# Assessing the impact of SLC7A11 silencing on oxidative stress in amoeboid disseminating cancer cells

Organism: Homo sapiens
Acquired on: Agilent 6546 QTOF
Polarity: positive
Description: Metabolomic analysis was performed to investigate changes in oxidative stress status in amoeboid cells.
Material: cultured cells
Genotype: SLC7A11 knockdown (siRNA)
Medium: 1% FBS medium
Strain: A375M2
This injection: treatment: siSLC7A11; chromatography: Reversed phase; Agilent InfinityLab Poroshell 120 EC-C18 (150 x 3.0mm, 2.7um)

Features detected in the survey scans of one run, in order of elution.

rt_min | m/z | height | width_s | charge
3.59 | 158.117 | 7.7e3 | 6 | -
3.59 | 766.036 | 7.2e3 | 6 | -
3.59 | 405.208 | 6.9e3 | 5 | -
3.59 | 663.127 | 6.6e3 | 5 | -
3.59 | 565.963 | 5.6e3 | 6 | -
3.59 | 605.907 | 5.3e3 | 12 | -
3.60 | 589.940 | 2.1e4 | 8 | 1
3.60 | 150.054 | 1.5e4 | 7 | -
3.60 | 583.924 | 1.2e4 | 11 | -
3.60 | 611.922 | 9.6e3 | 11 | 1
3.60 | 561.942 | 8.9e3 | 13 | 1
3.60 | 129.078 | 7.3e3 | 4 | -
3.60 | 294.141 | 7.0e3 | 9 | -
3.60 | 141.138 | 6.6e3 | 5 | -
3.62 | 214.154 | 2.5e4 | 6 | 1
3.62 | 209.127 | 2.4e4 | 8 | 1
3.62 | 115.122 | 1.0e4 | 5 | -
3.62 | 102.127 | 9.2e3 | 6 | -
3.64 | 229.154 | 1.5e4 | 6 | 1
3.64 | 524.189 | 1.5e4 | 12 | 1
3.64 | 102.091 | 1.2e4 | 6 | -
3.64 | 314.206 | 1.2e4 | 8 | -
3.64 | 362.874 | 7.5e3 | 17 | -
3.64 | 316.123 | 6.1e3 | 7 | -
3.64 | 180.903 | 4.8e3 | 10 | -
3.67 | 264.898 | 1.5e4 | 28 | -
3.67 | 200.973 | 8.0e3 | 11 | -
3.67 | 122.059 | 6.4e3 | 12 | -
3.67 | 330.201 | 6.0e3 | 8 | -
3.67 | 262.127 | 4.7e3 | 5 | -
3.70 | 106.065 | 1.6e4 | 8 | -
3.70 | 123.067 | 8.5e3 | 7 | -
3.70 | 248.148 | 8.3e3 | 7 | -
3.70 | 446.082 | 5.3e3 | 8 | -
3.72 | 462.842 | 9.4e3 | 35 | -
3.72 | 384.856 | 6.0e3 | 14 | -
3.72 | 268.103 | 4.9e3 | 8 | -
3.74 | 224.905 | 1.0e4 | 35 | -
3.75 | 136.930 | 2.0e4 | 28 | -
3.75 | 130.049 | 1.4e4 | 9 | -
3.75 | 162.049 | 7.1e3 | 19 | -
3.75 | 138.066 | 5.8e3 | 10 | -
3.75 | 203.052 | 5.3e3 | 30 | -
3.75 | 582.799 | 4.7e3 | 18 | -
3.77 | 195.112 | 2.1e4 | 7 | 1
3.77 | 212.974 | 6.1e3 | 15 | -
3.77 | 241.078 | 6.0e3 | 8 | -
3.77 | 241.117 | 6.0e3 | 7 | -
3.77 | 120.953 | 4.7e3 | 15 | -
3.79 | 356.857 | 6.3e3 | 24 | -
3.79 | 652.048 | 4.9e3 | 23 | -
3.80 | 385.073 | 1.2e4 | 11 | 1
3.82 | 202.923 | 2.1e4 | 38 | -
3.82 | 922.005 | 1.1e4 | 31 | -
3.82 | 166.062 | 6.2e3 | 15 | -
3.82 | 331.995 | 5.0e3 | 20 | -
3.84 | 124.999 | 1.5e4 | 14 | -
3.84 | 440.860 | 1.1e4 | 36 | -
3.84 | 221.017 | 5.8e3 | 22 | -
3.87 | 280.091 | 1.4e4 | 26 | -
3.87 | 118.086 | 1.2e4 | 26 | -
3.87 | 398.872 | 5.7e3 | 15 | -
3.89 | 334.875 | 6.6e3 | 23 | -
3.90 | 236.908 | 6.6e3 | 13 | -
3.94 | 312.893 | 6.6e3 | 32 | -
3.95 | 112.111 | 1.3e4 | 20 | 1
3.95 | 258.881 | 1.1e4 | 27 | -
3.97 | 418.877 | 9.8e3 | 265 | -
4.04 | 236.909 | 6.0e3 | 14 | -
4.05 | 218.889 | 1.1e4 | 27 | -
4.05 | 203.222 | 7.4e3 | 22 | -
4.05 | 450.810 | 6.4e3 | 24 | -
4.07 | 246.933 | 7.9e3 | 19 | -
4.07 | 632.789 | 6.4e3 | 28 | -
4.09 | 456.826 | 1.2e4 | 29 | -
4.09 | 298.869 | 6.9e3 | 20 | -
4.09 | 278.905 | 4.8e3 | 21 | -
4.10 | 121.050 | 7.1e3 | 28 | -
4.10 | 433.927 | 6.4e3 | 17 | -
4.10 | 102.942 | 6.4e3 | 24 | -
4.12 | 428.828 | 1.3e4 | 19 | -
4.12 | 632.783 | 5.6e3 | 7 | -
4.14 | 610.807 | 8.3e3 | 19 | -
4.15 | 434.844 | 1.6e4 | 28 | -
4.17 | 102.925 | 1.3e4 | 22 | -
4.17 | 214.927 | 1.2e4 | 22 | -
4.17 | 117.931 | 5.7e3 | 16 | -
4.17 | 654.769 | 4.9e3 | 26 | -
4.19 | 242.000 | 9.1e3 | 23 | -
4.19 | 604.789 | 4.7e3 | 21 | -
4.20 | 220.018 | 2.5e4 | 6 | -
4.20 | 352.909 | 1.9e4 | 8 | -
4.20 | 218.939 | 1.6e4 | 28 | -
4.20 | 411.946 | 1.2e4 | 18 | -
4.20 | 368.875 | 9.5e3 | 4 | -
4.20 | 176.946 | 9.2e3 | 3 | -
4.20 | 182.963 | 9.2e3 | 3 | -
4.20 | 109.991 | 8.4e3 | 15 | -
4.20 | 292.957 | 7.1e3 | 5 | -
4.20 | 138.974 | 6.2e3 | 6 | -
4.20 | 128.985 | 5.8e3 | 4 | -
4.20 | 439.945 | 4.8e3 | 22 | -
4.22 | 389.964 | 2.6e4 | 7 | 1
4.22 | 170.011 | 1.5e4 | 6 | -
4.22 | 118.086 | 1.5e4 | 5 | -
4.22 | 254.997 | 1.5e4 | 3 | -
4.22 | 396.895 | 1.2e4 | 30 | -
4.22 | 139.023 | 1.0e4 | 6 | -
4.22 | 211.008 | 9.3e3 | 5 | -
4.22 | 389.048 | 8.6e3 | 7 | -
4.22 | 314.950 | 8.3e3 | 7 | -
4.22 | 214.010 | 8.0e3 | 6 | -
4.22 | 281.122 | 7.9e3 | 6 | -
4.22 | 269.110 | 7.3e3 | 5 | -
4.22 | 373.986 | 6.6e3 | 5 | 1
4.22 | 116.033 | 6.3e3 | 4 | -
4.22 | 154.034 | 5.7e3 | 10 | -
4.22 | 619.162 | 5.4e3 | 5 | -
4.22 | 126.947 | 5.0e3 | 5 | -
4.24 | 272.159 | 2.3e4 | 6 | -
4.24 | 158.153 | 2.2e4 | 5 | -
4.24 | 406.027 | 1.7e4 | 4 | -
4.24 | 209.127 | 1.6e4 | 6 | -
4.24 | 192.997 | 1.5e4 | 5 | -
4.24 | 100.011 | 1.3e4 | 5 | -
4.24 | 167.018 | 1.3e4 | 5 | -
4.24 | 241.078 | 1.2e4 | 5 | -
4.24 | 105.000 | 1.2e4 | 5 | -
4.24 | 144.101 | 1.1e4 | 5 | -
4.24 | 428.924 | 1.1e4 | 6 | -
4.24 | 313.062 | 1.0e4 | 5 | -
4.24 | 331.014 | 1.0e4 | 4 | -
4.24 | 229.154 | 9.4e3 | 5 | -
4.24 | 145.048 | 9.4e3 | 5 | -
4.24 | 111.007 | 9.0e3 | 5 | -
4.24 | 396.259 | 7.9e3 | 6 | -
4.24 | 248.031 | 7.6e3 | 4 | -
4.24 | 385.073 | 7.6e3 | 7 | -
4.24 | 105.044 | 7.5e3 | 5 | -
4.24 | 156.076 | 7.3e3 | 7 | -
4.24 | 434.942 | 7.2e3 | 6 | -
4.24 | 230.980 | 6.5e3 | 4 | -
4.24 | 202.179 | 5.8e3 | 5 | -
4.24 | 368.972 | 5.7e3 | 5 | -
4.24 | 220.944 | 5.0e3 | 80 | -
4.24 | 195.002 | 5.0e3 | 7 | -
4.24 | 107.072 | 4.9e3 | 4 | -
4.24 | 139.002 | 4.8e3 | 5 | -
4.25 | 106.064 | 2.2e4 | 5 | -
4.25 | 481.041 | 2.2e4 | 5 | -
4.25 | 186.021 | 1.7e4 | 5 | -
4.25 | 341.109 | 1.7e4 | 5 | -
4.25 | 283.211 | 1.4e4 | 8 | -
4.25 | 138.065 | 1.3e4 | 6 | -
4.25 | 110.071 | 9.1e3 | 6 | -
4.25 | 464.063 | 9.1e3 | 4 | -
4.25 | 123.066 | 8.2e3 | 5 | -
4.25 | 230.989 | 8.1e3 | 4 | -
4.25 | 272.018 | 7.8e3 | 5 | -
4.25 | 250.037 | 7.4e3 | 6 | -
4.25 | 451.002 | 6.9e3 | 13 | -
4.25 | 465.064 | 6.3e3 | 5 | -
4.25 | 112.021 | 6.3e3 | 6 | -
4.25 | 258.979 | 5.9e3 | 5 | -
4.25 | 127.086 | 5.6e3 | 23 | -
4.25 | 509.037 | 5.6e3 | 5 | -
4.25 | 124.990 | 5.1e3 | 5 | -
4.25 | 503.023 | 5.0e3 | 4 | -
4.25 | 137.046 | 5.0e3 | 4 | -
4.27 | 405.026 | 1.6e4 | 5 | -
4.27 | 427.007 | 6.1e3 | 5 | -
4.27 | 444.891 | 5.4e3 | 5 | -
4.27 | 281.089 | 5.3e3 | 8 | -
4.27 | 508.953 | 4.9e3 | 10 | -
4.27 | 248.148 | 4.7e3 | 8 | -
4.29 | 449.004 | 1.4e4 | 15 | -
4.29 | 492.976 | 1.4e4 | 12 | -
4.29 | 183.112 | 1.2e4 | 12 | -
4.29 | 545.091 | 8.4e3 | 9 | -
4.29 | 561.057 | 7.7e3 | 7 | -
4.29 | 699.071 | 6.0e3 | 8 | -
4.29 | 304.987 | 5.8e3 | 12 | -
4.29 | 160.981 | 5.5e3 | 11 | -
4.29 | 737.018 | 5.4e3 | 10 | -
4.29 | 465.315 | 5.1e3 | 6 | -
4.29 | 721.054 | 5.1e3 | 11 | -
4.30 | 486.960 | 2.2e4 | 15 | 1
4.30 | 539.076 | 1.7e4 | 9 | 1
4.30 | 523.109 | 1.6e4 | 8 | 1
4.30 | 470.993 | 1.5e4 | 13 | 1
4.30 | 567.075 | 1.2e4 | 7 | 1
4.30 | 311.006 | 1.1e4 | 12 | -
4.30 | 508.942 | 9.1e3 | 13 | -
4.30 | 514.959 | 8.7e3 | 12 | -
4.30 | 715.039 | 8.0e3 | 9 | 1
4.30 | 284.006 | 7.6e3 | 5 | -
4.30 | 524.191 | 7.4e3 | 7 | -
4.30 | 209.058 | 7.2e3 | 14 | -
4.30 | 678.888 | 5.7e3 | 16 | -
4.32 | 402.080 | 1.2e4 | 7 | 1
4.32 | 217.013 | 7.9e3 | 10 | -
4.32 | 450.990 | 7.7e3 | 13 | -
4.34 | 174.013 | 2.2e4 | 7 | -
4.34 | 140.001 | 1.7e4 | 7 | -
4.34 | 365.941 | 1.4e4 | 8 | -
4.34 | 121.991 | 1.3e4 | 8 | -
4.34 | 381.906 | 9.8e3 | 7 | -
4.34 | 257.056 | 8.2e3 | 10 | -
4.34 | 327.982 | 8.1e3 | 9 | 1
4.34 | 198.961 | 7.8e3 | 9 | -
4.34 | 662.920 | 7.6e3 | 14 | -
4.34 | 473.001 | 7.0e3 | 5 | -
4.34 | 684.903 | 6.6e3 | 17 | -
4.34 | 303.070 | 6.3e3 | 9 | -
4.34 | 440.038 | 5.3e3 | 8 | -
4.34 | 668.937 | 4.9e3 | 16 | -
4.35 | 167.996 | 1.8e4 | 9 | -
4.35 | 297.036 | 1.1e4 | 8 | -
4.35 | 640.941 | 8.2e3 | 13 | -
4.35 | 259.073 | 7.2e3 | 24 | -
4.35 | 235.073 | 6.9e3 | 10 | -
4.35 | 519.922 | 6.4e3 | 7 | -
4.35 | 198.024 | 6.0e3 | 7 | -
4.35 | 387.923 | 5.6e3 | 8 | -
4.35 | 181.096 | 5.5e3 | 32 | -
4.35 | 225.017 | 4.9e3 | 14 | -
4.37 | 502.926 | 1.0e4 | 15 | -
4.37 | 143.081 | 8.7e3 | 28 | -
4.37 | 214.002 | 7.2e3 | 9 | -
4.39 | 215.102 | 7.7e3 | 15 | -
4.39 | 171.121 | 6.2e3 | 41 | -
4.40 | 129.102 | 2.0e4 | 36 | -
4.40 | 489.094 | 7.0e3 | 10 | -
4.40 | 427.031 | 4.7e3 | 14 | -
4.42 | 414.996 | 2.0e4 | 17 | -
4.42 | 245.050 | 1.8e4 | 17 | -
4.42 | 127.062 | 1.0e4 | 9 | -
4.42 | 436.977 | 9.2e3 | 17 | -
4.42 | 101.070 | 8.4e3 | 21 | -
4.42 | 241.117 | 7.6e3 | 21 | 1
4.42 | 153.101 | 6.4e3 | 19 | -
4.42 | 239.041 | 6.0e3 | 16 | -
4.42 | 458.959 | 5.5e3 | 18 | -
4.42 | 100.039 | 5.4e3 | 18 | -
4.44 | 213.068 | 7.0e3 | 23 | -
4.44 | 112.111 | 7.0e3 | 24 | -
4.44 | 143.117 | 6.7e3 | 17 | -
4.44 | 203.222 | 5.7e3 | 27 | -
4.46 | 239.033 | 9.2e3 | 16 | -
4.46 | 130.097 | 5.8e3 | 19 | -
4.46 | 237.083 | 5.5e3 | 12 | -
4.47 | 172.115 | 6.4e3 | 36 | -
4.49 | 399.019 | 6.0e3 | 14 | -
4.49 | 452.944 | 5.2e3 | 17 | -
4.59 | 214.926 | 1.4e4 | 20 | -
4.61 | 396.890 | 7.7e3 | 22 | -
4.61 | 264.898 | 5.2e3 | 60 | -
4.67 | 360.023 | 6.1e3 | 46 | -
4.69 | 434.843 | 1.7e4 | 177 | -
4.69 | 345.061 | 1.1e4 | 44 | 1
4.69 | 212.879 | 4.9e3 | 147 | -
4.71 | 102.942 | 7.3e3 | 55 | -
4.74 | 610.805 | 9.7e3 | 171 | -
4.74 | 258.881 | 9.2e3 | 137 | -
4.74 | 216.896 | 5.6e3 | 17 | -
4.76 | 366.039 | 7.0e3 | 21 | -
4.76 | 228.923 | 5.0e3 | 25 | -
4.79 | 456.825 | 1.1e4 | 145 | -
4.82 | 218.889 | 1.1e4 | 174 | -
4.86 | 626.769 | 6.9e3 | 39 | -
4.87 | 196.916 | 1.2e4 | 50 | -
4.87 | 590.802 | 5.2e3 | 93 | -
4.91 | 121.050 | 1.3e4 | 106 | -
4.91 | 298.869 | 1.1e4 | 34 | -
4.91 | 654.769 | 4.8e3 | 75 | -
4.92 | 632.786 | 8.0e3 | 169 | -
4.94 | 180.929 | 2.1e4 | 221 | -
4.94 | 140.949 | 1.2e4 | 182 | -
4.94 | 406.852 | 5.4e3 | 125 | -
4.94 | 414.849 | 5.0e3 | 25 | -
4.97 | 372.870 | 1.0e4 | 156 | -
4.99 | 136.061 | 1.4e4 | 7 | -
4.99 | 484.275 | 1.4e4 | 4 | 1
4.99 | 588.822 | 1.1e4 | 215 | -
4.99 | 348.069 | 8.5e3 | 5 | -
4.99 | 396.897 | 7.2e3 | 8 | -
5.01 | 340.269 | 9.0e3 | 5 | -
5.01 | 152.056 | 5.5e3 | 8 | -
5.01 | 112.050 | 5.4e3 | 10 | -
5.04 | 342.895 | 1.1e4 | 8 | -
5.04 | 326.930 | 9.5e3 | 7 | -
5.06 | 304.948 | 1.3e4 | 8 | -
5.06 | 128.985 | 7.4e3 | 7 | -
5.06 | 348.912 | 7.1e3 | 8 | -
5.06 | 185.100 | 6.2e3 | 29 | -
5.06 | 200.937 | 5.9e3 | 130 | -
5.07 | 253.078 | 2.3e4 | 21 | 1
5.07 | 327.078 | 2.0e4 | 47 | -
5.07 | 126.936 | 1.2e4 | 47 | -
5.07 | 288.971 | 6.5e3 | 7 | -
5.07 | 281.123 | 5.5e3 | 12 | -
5.07 | 128.070 | 5.5e3 | 25 | -
5.09 | 370.103 | 7.1e3 | 27 | -
5.09 | 396.892 | 6.8e3 | 9 | -
5.11 | 198.036 | 1.6e4 | 6 | -
5.11 | 212.052 | 1.2e4 | 30 | -
5.11 | 389.965 | 1.1e4 | 6 | 1
5.11 | 535.985 | 1.0e4 | 48 | -
5.11 | 398.873 | 6.9e3 | 123 | -
5.11 | 411.945 | 6.0e3 | 8 | -
5.14 | 453.317 | 6.3e3 | 9 | 1
5.16 | 453.316 | 8.3e3 | 21 | 1
5.16 | 824.712 | 5.1e3 | 62 | -
5.16 | 157.096 | 4.7e3 | 21 | -
5.17 | 231.096 | 1.2e4 | 24 | -
5.17 | 322.075 | 5.9e3 | 48 | -
5.21 | 566.843 | 1.6e4 | 213 | -
5.21 | 150.055 | 1.0e4 | 14 | 1
5.21 | 145.049 | 1.0e4 | 9 | -
5.21 | 158.968 | 8.1e3 | 83 | -
5.21 | 176.979 | 6.0e3 | 66 | -
5.22 | 236.909 | 5.7e3 | 21 | -
5.22 | 349.124 | 4.7e3 | 25 | -
5.24 | 626.770 | 8.0e3 | 118 | -
5.24 | 144.101 | 7.4e3 | 11 | -
5.27 | 396.885 | 7.1e3 | 11 | -
5.27 | 420.855 | 4.6e3 | 141 | -
5.29 | 374.903 | 1.7e4 | 168 | -
5.31 | 272.159 | 1.2e4 | 17 | 1
5.31 | 209.127 | 7.3e3 | 17 | 1
5.32 | 396.897 | 8.1e3 | 19 | -
5.34 | 154.964 | 2.4e4 | 12 | 1
5.34 | 368.874 | 1.9e4 | 14 | -
5.34 | 444.799 | 6.4e3 | 61 | -
5.34 | 104.052 | 5.9e3 | 10 | -
5.36 | 133.031 | 9.8e3 | 13 | -
5.36 | 314.950 | 8.8e3 | 13 | 1
5.36 | 254.897 | 4.8e3 | 13 | -
5.37 | 110.975 | 2.1e4 | 14 | -
5.37 | 352.907 | 1.7e4 | 15 | 1
5.37 | 270.975 | 5.5e3 | 8 | -
5.39 | 252.864 | 7.4e3 | 142 | -
5.39 | 396.888 | 7.4e3 | 27 | -
5.39 | 764.778 | 4.8e3 | 28 | -
5.39 | 780.752 | 4.8e3 | 126 | -
5.41 | 604.790 | 9.6e3 | 140 | -
5.41 | 136.024 | 6.3e3 | 14 | -
5.42 | 107.048 | 1.5e4 | 27 | -
5.42 | 270.874 | 5.8e3 | 14 | -
5.46 | 121.064 | 2.3e4 | 24 | 1
5.46 | 124.047 | 1.4e4 | 26 | -
5.46 | 120.052 | 9.5e3 | 21 | -
5.46 | 117.057 | 5.5e3 | 22 | -
5.46 | 148.047 | 5.1e3 | 21 | -
5.47 | 136.083 | 1.8e4 | 32 | -
5.47 | 103.053 | 9.2e3 | 28 | -
5.47 | 394.850 | 6.7e3 | 131 | -
5.51 | 105.044 | 1.3e4 | 23 | -
5.51 | 204.062 | 8.6e3 | 28 | -
5.51 | 109.064 | 7.9e3 | 27 | -
5.51 | 165.062 | 6.7e3 | 29 | -
5.52 | 118.064 | 1.1e4 | 27 | -
5.52 | 137.059 | 1.0e4 | 22 | -
5.54 | 922.005 | 1.2e4 | 158 | 1
5.54 | 166.057 | 8.6e3 | 25 | -
5.54 | 395.990 | 8.4e3 | 22 | -
5.54 | 226.044 | 4.8e3 | 17 | -
5.59 | 417.971 | 4.8e3 | 20 | -
5.64 | 396.895 | 7.3e3 | 33 | -
5.67 | 214.927 | 1.8e4 | 75 | -
5.67 | 352.933 | 5.6e3 | 68 | -
5.71 | 233.890 | 5.7e3 | 75 | -
5.71 | 376.903 | 4.8e3 | 22 | -
5.74 | 218.910 | 7.2e3 | 149 | -
5.77 | 295.032 | 2.2e4 | 14 | 1
5.79 | 464.978 | 1.7e4 | 15 | -
5.79 | 152.037 | 1.1e4 | 17 | -
5.79 | 282.892 | 7.0e3 | 78 | -
5.81 | 486.958 | 6.3e3 | 17 | -
5.86 | 271.212 | 2.4e4 | 20 | 1
5.86 | 230.889 | 8.9e3 | 143 | -
5.87 | 118.927 | 8.2e3 | 151 | -
5.89 | 450.809 | 1.0e4 | 141 | -
5.91 | 239.966 | 1.1e4 | 217 | -
5.91 | 110.008 | 7.3e3 | 73 | -
5.91 | 224.885 | 5.3e3 | 44 | -
5.91 | 802.729 | 5.2e3 | 140 | -
5.92 | 410.816 | 8.8e3 | 131 | -
5.92 | 418.867 | 4.8e3 | 13 | -
5.94 | 298.869 | 1.5e4 | 161 | -
5.94 | 118.946 | 7.4e3 | 59 | -
5.94 | 396.884 | 7.1e3 | 24 | 1
5.94 | 313.883 | 4.8e3 | 23 | -
5.96 | 196.916 | 1.3e4 | 91 | -
5.96 | 197.923 | 5.0e3 | 17 | -
5.97 | 129.138 | 7.6e3 | 48 | -
5.97 | 959.960 | 4.8e3 | 49 | 1
5.99 | 414.840 | 9.5e3 | 139 | -
5.99 | 648.751 | 6.3e3 | 80 | -
5.99 | 100.963 | 4.8e3 | 67 | -
